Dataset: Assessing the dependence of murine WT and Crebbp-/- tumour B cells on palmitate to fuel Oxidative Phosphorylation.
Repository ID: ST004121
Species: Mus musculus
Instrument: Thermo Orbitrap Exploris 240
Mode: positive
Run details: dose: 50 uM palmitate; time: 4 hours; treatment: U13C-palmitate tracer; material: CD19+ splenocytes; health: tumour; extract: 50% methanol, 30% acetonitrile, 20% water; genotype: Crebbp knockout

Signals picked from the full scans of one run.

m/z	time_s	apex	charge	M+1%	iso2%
770.606	80	4.6e6	1	48	-
84.286	80	4.0e6	-	-	-
730.539	80	3.7e6	1	51	-
764.661	80	3.7e6	-	-	-
773.624	80	2.5e6	-	-	-
84.621	80	2.4e6	1	8	-
736.640	80	1.9e6	1	14	-
84.397	80	1.8e6	-	-	-
81.395	80	1.8e6	-	-	-
704.524	80	1.4e6	1	41	-
772.587	80	1.4e6	-	-	-
750.624	81	7.6e6	1	29	7
718.575	81	4.0e6	-	-	-
391.285	81	3.2e6	1	29	-
765.675	81	2.2e6	-	-	-
792.693	81	1.7e6	1	46	-
746.607	82	2.5e7	1	46	30
734.571	82	1.8e7	1	46	12
776.639	82	1.4e7	1	31	-
766.677	82	1.0e7	1	11	-
744.591	82	7.6e6	1	46	-
769.594	82	4.0e6	-	-	-
796.621	82	3.8e6	-	-	-
794.699	82	1.9e6	1	15	-
838.633	82	1.9e6	1	51	-
827.658	82	1.7e6	-	-	-
743.640	82	1.6e6	1	39	-
719.629	82	1.6e6	1	29	-
762.660	82	1.5e6	1	76	-
686.574	83	1.5e7	1	41	-
714.605	83	1.4e7	1	48	-
703.575	83	1.1e7	1	42	11
772.622	83	4.0e6	-	-	-
202.078	83	3.3e6	-	-	-
811.669	83	2.7e6	1	61	-
390.322	83	1.9e6	1	25	-
735.683	83	1.8e6	-	-	-
422.348	83	1.7e6	-	-	-
432.238	83	6.5e7	1	26	4
713.609	83	3.8e6	-	-	-
